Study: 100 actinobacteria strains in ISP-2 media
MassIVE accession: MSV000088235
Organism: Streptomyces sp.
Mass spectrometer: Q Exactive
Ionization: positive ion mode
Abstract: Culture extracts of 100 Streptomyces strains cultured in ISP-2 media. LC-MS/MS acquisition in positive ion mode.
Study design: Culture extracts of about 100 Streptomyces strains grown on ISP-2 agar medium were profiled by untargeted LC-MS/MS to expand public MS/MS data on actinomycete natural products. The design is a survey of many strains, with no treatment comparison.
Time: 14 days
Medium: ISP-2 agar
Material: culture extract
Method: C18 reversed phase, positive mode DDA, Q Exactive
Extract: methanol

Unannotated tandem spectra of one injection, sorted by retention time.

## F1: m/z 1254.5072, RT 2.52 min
(127.039 120) (129.055 55) (145.050 106) (159.065 119) (163.060 34) (177.076 999) (178.079 20)

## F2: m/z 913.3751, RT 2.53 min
(127.039 208) (129.055 73) (145.049 126) (159.065 189) (177.076 999) (178.079 24)

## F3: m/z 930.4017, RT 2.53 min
(127.039 164) (129.055 63) (145.049 106) (159.065 148) (177.076 999) (178.079 36)

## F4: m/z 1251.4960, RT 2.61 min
(127.039 145) (129.055 66) (145.049 121) (159.065 137) (177.076 999) (178.079 13) (315.128 11)

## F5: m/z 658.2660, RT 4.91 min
(100.076 43) (103.101 11) (123.080 18) (125.955 10) (126.867 11) (128.107 10) (145.097 69) (171.076 15) (187.829 11) (201.834 11) (237.160 15) (255.170 267) (358.098 205) (359.101 18) (386.093 38) (404.103 999) (405.106 82) (422.116 12) (481.224 13) (604.321 12) (612.266 11) (630.270 34) (658.266 948)

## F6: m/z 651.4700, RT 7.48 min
(101.060 25) (109.101 35) (118.086 38) (123.042 22) (123.080 74) (155.118 26) (171.149 36) (185.165 193) (213.160 286) (217.155 432) (231.170 33) (271.227 38) (312.227 21) (322.238 999) (323.241 73) (325.274 37) (340.248 111) (399.260 21) (407.327 437) (408.330 45) (435.322 668) (436.324 99) (439.316 57) (452.348 64) (453.330 28) (506.394 56) (534.391 30) (552.402 24)

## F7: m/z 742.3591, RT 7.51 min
(100.076 26) (123.042 13) (145.097 60) (171.076 15) (339.264 72) (358.098 275) (359.101 19) (376.108 12) (386.093 47) (404.103 999) (405.107 83) (565.318 10) (714.365 34) (742.360 696)

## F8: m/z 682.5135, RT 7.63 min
(123.080 62) (132.102 358) (155.118 62) (199.180 439) (200.164 87) (200.184 69) (227.175 535) (228.179 88) (231.170 789) (245.186 938) (246.190 225) (322.238 879) (323.241 96) (324.253 64) (391.332 185) (392.335 72) (407.327 275) (409.342 84) (410.345 73) (419.327 361) (420.330 217) (435.322 999) (436.325 162) (437.336 227) (438.341 102) (452.348 133) (455.347 74) (550.421 76)

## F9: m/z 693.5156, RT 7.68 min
(109.101 49) (123.080 46) (132.102 391) (155.118 61) (185.165 300) (186.149 70) (199.180 76) (213.160 244) (227.175 67) (231.170 999) (232.174 55) (245.186 45) (332.259 59) (350.269 123) (413.275 40) (417.347 261) (418.350 36) (435.358 124) (445.342 570) (446.346 91) (462.369 75) (463.352 294) (464.357 54) (481.363 75) (551.503 378) (552.506 343) (553.510 38) (562.422 89)

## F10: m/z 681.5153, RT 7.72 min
(118.086 75) (132.102 308) (155.118 52) (171.149 53) (172.133 53) (185.165 269) (199.180 65) (213.160 337) (217.155 999) (218.159 48) (227.175 66) (231.170 151) (245.186 118) (334.274 49) (352.285 105) (399.260 58) (419.363 209) (437.336 51) (437.374 130) (447.358 546) (448.361 94) (464.385 84) (465.368 352) (466.372 56) (483.378 75) (518.432 67) (536.442 49) (564.437 109)

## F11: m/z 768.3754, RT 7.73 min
(100.076 25) (145.097 51) (171.077 11) (358.098 251) (359.101 20) (365.280 49) (376.108 13) (386.092 41) (404.103 999) (405.106 91) (431.061 16) (740.380 21) (768.375 633)

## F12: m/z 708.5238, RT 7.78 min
(109.101 77) (113.060 40) (123.041 54) (123.080 61) (123.117 47) (132.102 100) (155.118 35) (199.180 152) (227.175 186) (231.170 323) (245.186 200) (313.274 90) (329.268 51) (348.253 431) (349.256 65) (366.264 46) (417.348 76) (433.342 86) (445.342 117) (446.345 74) (461.337 378) (462.339 58) (463.351 35) (478.363 60) (479.347 55) (566.522 45) (567.498 999) (568.501 216)

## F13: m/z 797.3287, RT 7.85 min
(100.076 20) (127.087 16) (145.097 30) (365.280 28) (387.051 516) (388.054 49) (415.046 89) (433.057 999) (434.059 100) (797.329 208)

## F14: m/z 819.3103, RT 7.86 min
(102.019 7) (109.065 9) (109.101 7) (113.060 12) (123.042 25) (123.080 24) (125.060 8) (137.057 12) (181.083 13) (238.017 8) (255.121 8) (356.043 9) (369.251 22) (371.267 56) (387.262 76) (389.278 9) (405.273 11) (409.034 21) (411.048 15) (438.033 8) (455.007 15) (455.038 241) (456.041 26) (513.901 7) (746.911 7) (773.312 10) (801.299 28) (819.311 999)

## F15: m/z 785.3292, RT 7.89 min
(100.076 14) (123.042 19) (123.080 13) (127.086 15) (129.102 13) (137.057 11) (145.097 29) (171.076 10) (337.285 15) (341.046 11) (353.280 37) (387.051 535) (388.054 44) (415.046 90) (433.057 999) (434.060 87) (785.329 260)

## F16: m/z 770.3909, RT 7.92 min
(100.076 24) (145.097 50) (171.076 14) (358.098 285) (359.101 23) (367.295 72) (376.108 15) (386.093 41) (404.103 999) (405.106 98) (742.396 28) (770.391 684)

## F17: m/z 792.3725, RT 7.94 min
(123.042 6) (123.081 6) (380.081 10) (389.277 42) (390.280 7) (398.091 10) (426.085 175) (427.088 20) (444.097 7) (467.112 8) (792.374 999)

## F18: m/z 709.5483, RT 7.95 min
(132.102 311) (155.118 41) (199.180 317) (200.165 89) (201.123 30) (227.175 272) (231.170 54) (245.186 999) (246.190 67) (314.207 23) (334.274 33) (350.269 58) (352.284 92) (419.363 192) (420.367 34) (427.291 37) (437.374 103) (447.358 433) (448.362 76) (463.353 47) (464.384 55) (465.368 232) (466.372 40) (482.397 25) (483.379 61) (567.498 178) (568.502 166) (578.453 66)

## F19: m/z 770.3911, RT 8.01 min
(100.076 49) (123.042 22) (123.081 14) (129.102 21) (136.076 13) (145.097 43) (181.084 14) (197.129 13) (221.092 14) (237.110 11) (251.090 12) (255.120 14) (348.156 19) (358.098 277) (359.100 15) (367.295 63) (376.109 18) (386.094 31) (404.103 999) (405.106 84) (413.317 12) (433.057 15) (574.350 16) (649.351 26) (650.359 18) (732.144 14) (742.398 19) (770.391 652)

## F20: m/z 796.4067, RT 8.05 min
(100.076 33) (145.097 72) (171.077 14) (358.098 286) (359.101 20) (367.296 19) (376.109 16) (385.056 249) (386.093 39) (393.311 58) (404.104 999) (405.107 70) (413.051 52) (431.062 498) (768.413 28) (796.407 664)

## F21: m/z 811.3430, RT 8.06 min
(107.874 18) (109.101 19) (123.041 21) (123.081 30) (137.095 19) (144.037 21) (193.901 17) (217.202 16) (379.296 30) (387.051 515) (388.053 62) (399.051 44) (415.046 77) (433.057 999) (434.061 113) (445.056 35) (447.734 17) (538.109 21) (551.504 124) (642.579 21) (811.344 161)

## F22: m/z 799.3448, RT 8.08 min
(100.076 16) (127.087 19) (145.097 36) (171.076 10) (341.046 12) (351.300 12) (367.296 39) (387.051 532) (388.054 45) (415.046 89) (416.050 12) (433.057 999) (434.060 92) (654.271 11) (799.345 275)

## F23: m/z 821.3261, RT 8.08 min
(356.043 6) (366.028 7) (371.267 20) (373.283 37) (389.278 60) (390.280 7) (391.293 8) (393.038 7) (394.045 7) (407.288 12) (409.033 7) (410.041 8) (411.049 11) (437.028 6) (438.037 8) (455.039 203) (456.042 24) (505.115 6) (706.262 7) (748.310 6) (775.322 9) (803.317 16) (804.318 5) (821.327 999)

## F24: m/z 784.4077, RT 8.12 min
(100.076 24) (123.042 22) (129.102 11) (145.097 54) (171.076 11) (340.087 10) (358.098 279) (359.101 23) (376.108 14) (380.145 19) (381.311 72) (382.315 12) (386.093 37) (404.103 999) (405.106 86) (756.411 29) (784.407 670)

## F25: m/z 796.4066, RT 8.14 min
(100.076 25) (109.101 21) (113.060 20) (122.162 11) (123.042 44) (123.080 25) (137.057 17) (145.097 70) (169.086 14) (181.083 17) (211.094 14) (237.110 12) (258.906 13) (358.098 310) (359.103 12) (363.327 13) (385.056 54) (386.093 48) (393.311 50) (404.104 999) (405.107 108) (431.061 117) (495.852 13) (537.485 14) (561.861 14) (768.410 36) (796.407 691)

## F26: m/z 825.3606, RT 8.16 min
(100.076 15) (127.086 13) (129.102 12) (145.097 33) (341.046 11) (377.316 10) (387.051 541) (388.054 43) (393.311 30) (415.046 84) (432.064 10) (433.057 999) (434.059 90) (825.360 250)

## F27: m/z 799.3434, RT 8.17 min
(100.075 15) (111.080 11) (123.041 25) (123.080 18) (127.086 19) (129.102 18) (137.057 17) (145.097 34) (181.083 10) (209.079 14) (341.045 14) (351.300 10) (367.296 38) (369.040 12) (387.051 494) (388.054 55) (415.046 104) (428.077 14) (432.065 12) (433.057 999) (434.060 106) (799.345 265)

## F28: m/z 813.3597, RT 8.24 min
(100.076 13) (127.087 16) (129.102 11) (145.097 35) (341.046 12) (381.311 39) (387.051 551) (388.054 56) (415.046 90) (433.057 999) (434.060 103) (668.287 12) (785.367 11) (813.360 283)

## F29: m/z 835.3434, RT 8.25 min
(115.075 9) (123.042 48) (123.080 25) (137.057 31) (177.012 11) (181.083 25) (182.921 10) (183.102 11) (195.099 14) (197.078 15) (221.114 12) (223.094 12) (255.120 14) (269.135 10) (271.116 10) (325.162 14) (384.901 11) (385.283 10) (386.285 10) (387.298 41) (403.293 58) (405.310 14) (455.038 214) (456.039 22) (685.093 11) (802.615 11) (817.333 21) (835.343 999)

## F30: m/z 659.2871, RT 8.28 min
(107.086 24) (111.080 24) (121.062 21) (123.042 78) (123.080 65) (133.086 23) (137.058 19) (195.099 29) (197.078 35) (209.079 44) (211.094 26) (235.131 33) (255.120 29) (269.135 25) (329.157 24) (341.157 30) (396.007 24) (433.303 44) (500.383 49) (516.377 65) (528.381 50) (546.388 669) (627.543 26) (629.461 231) (630.465 46) (659.288 999)

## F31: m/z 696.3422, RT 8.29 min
(337.024 16) (393.086 25) (469.118 32) (525.180 299) (526.184 35) (581.243 999) (582.246 137) (637.306 268) (638.309 50)

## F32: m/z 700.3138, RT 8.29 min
(123.042 10) (659.288 999) (660.291 207) (700.314 178)

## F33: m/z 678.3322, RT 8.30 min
(109.101 11) (337.024 28) (393.086 39) (469.118 38) (525.180 371) (526.183 54) (537.488 129) (581.243 999) (582.246 177) (637.305 181) (638.308 42)

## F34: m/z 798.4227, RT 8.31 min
(100.076 25) (145.097 50) (171.076 13) (358.098 269) (359.101 18) (376.108 13) (386.093 40) (395.327 69) (404.103 999) (405.107 78) (770.428 21) (798.423 713)

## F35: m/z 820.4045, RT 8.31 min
(123.042 11) (123.080 6) (137.057 7) (181.084 6) (197.078 6) (255.121 6) (380.078 14) (398.091 9) (417.308 40) (426.085 145) (427.088 11) (467.112 8) (820.405 999)

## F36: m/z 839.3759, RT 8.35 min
(100.076 20) (123.042 35) (127.087 23) (137.058 20) (145.097 36) (193.084 17) (197.079 10) (224.759 10) (261.185 10) (329.156 10) (379.843 10) (387.051 542) (388.055 48) (399.052 101) (407.326 19) (415.046 91) (427.046 22) (433.057 999) (434.061 92) (445.057 166) (446.060 20) (579.537 46) (694.300 14) (811.471 10) (839.376 322)

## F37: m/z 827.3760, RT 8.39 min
(100.076 14) (127.087 17) (129.102 12) (145.097 29) (341.046 11) (379.332 10) (387.051 534) (388.054 43) (395.327 37) (415.046 92) (416.050 11) (431.062 11) (433.057 999) (434.059 93) (682.302 12) (827.376 273)

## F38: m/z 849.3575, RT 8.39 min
(366.028 7) (392.031 6) (394.046 6) (399.298 19) (401.314 41) (409.034 7) (410.041 7) (411.048 9) (417.309 57) (418.313 7) (419.325 7) (435.320 13) (437.028 6) (438.037 9) (455.039 183) (456.042 21) (803.353 8) (831.347 15) (849.358 999)

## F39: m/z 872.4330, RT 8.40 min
(113.060 14) (123.041 33) (123.080 25) (132.030 12) (145.097 27) (349.918 12) (387.051 425) (388.055 35) (395.328 63) (395.351 14) (402.176 13) (415.046 134) (416.049 25) (428.077 15) (433.057 971) (434.059 87) (484.044 11) (651.448 12) (690.744 13) (786.350 15) (799.383 18) (827.376 999) (828.380 272)

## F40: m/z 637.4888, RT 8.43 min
(111.080 45) (113.060 39) (118.086 102) (123.042 93) (123.080 79) (171.149 67) (172.133 70) (185.165 339) (199.181 43) (213.160 279) (217.155 999) (218.158 54) (245.186 53) (308.259 41) (375.337 52) (393.310 56) (393.348 696) (394.352 125) (421.342 948) (422.345 145) (425.337 49) (438.370 128) (439.351 40) (457.269 41) (492.415 59) (525.179 77) (581.244 136) (582.246 42)

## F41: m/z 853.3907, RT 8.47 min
(100.076 17) (123.041 11) (127.086 21) (129.102 17) (145.097 28) (341.045 20) (387.051 582) (388.054 50) (405.345 10) (415.046 104) (416.050 13) (421.343 39) (431.062 12) (432.064 13) (433.057 999) (434.060 107) (593.551 17) (825.403 12) (853.392 279)

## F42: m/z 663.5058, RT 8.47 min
(109.101 43) (111.080 42) (118.086 102) (123.042 129) (123.080 97) (137.058 51) (163.075 43) (171.149 110) (172.133 95) (181.083 57) (185.165 347) (197.078 66) (213.160 300) (217.155 999) (218.157 46) (245.186 40) (334.275 43) (419.363 740) (420.366 92) (447.358 843) (448.361 159) (451.354 45) (464.384 87) (465.366 37) (495.266 186) (496.271 35) (518.431 53) (551.328 99)

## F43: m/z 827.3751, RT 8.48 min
(100.076 15) (123.042 22) (127.087 22) (129.102 11) (145.097 35) (379.332 12) (387.051 531) (388.054 55) (395.327 37) (415.046 105) (416.051 12) (428.078 15) (433.057 999) (434.059 78) (682.301 17) (707.356 12) (827.376 273)

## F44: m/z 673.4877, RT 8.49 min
(109.101 5) (123.042 11) (123.080 7) (137.057 7) (181.084 6) (209.078 5) (255.120 6) (461.335 17) (514.397 15) (528.413 8) (530.393 14) (542.394 7) (544.409 6) (560.403 148) (561.406 27) (574.419 67) (575.422 13) (643.477 81) (644.480 20) (673.488 999)

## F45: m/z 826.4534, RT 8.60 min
(100.076 28) (145.097 60) (171.076 22) (358.098 282) (359.102 21) (386.093 48) (387.051 20) (404.103 999) (405.106 74) (423.358 75) (433.057 42) (649.413 12) (798.459 16) (799.465 12) (826.454 768)

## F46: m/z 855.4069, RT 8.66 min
(100.076 12) (127.086 15) (145.097 29) (387.051 503) (388.054 42) (407.363 12) (415.046 92) (416.049 13) (423.358 39) (428.077 11) (431.062 17) (432.064 14) (433.057 999) (434.060 105) (710.333 14) (855.407 305)

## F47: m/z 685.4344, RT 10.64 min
(123.042 111) (129.123 27) (137.057 80) (181.083 53) (195.099 50) (209.078 42) (225.757 26) (255.120 58) (267.121 44) (323.147 37) (335.692 34) (341.159 37) (401.280 29) (411.718 30) (574.640 36) (685.436 999)

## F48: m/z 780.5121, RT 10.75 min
(103.013 5) (123.042 8) (132.987 6) (158.964 17) (167.980 128) (181.996 12) (185.990 6) (224.007 5) (226.022 25) (226.952 27) (303.191 6) (317.206 168) (318.210 15) (320.865 8) (331.222 12) (443.253 34) (465.234 21) (494.262 8) (508.277 109) (509.281 16) (526.285 8) (635.524 7) (723.455 7) (737.473 13) (780.513 999)
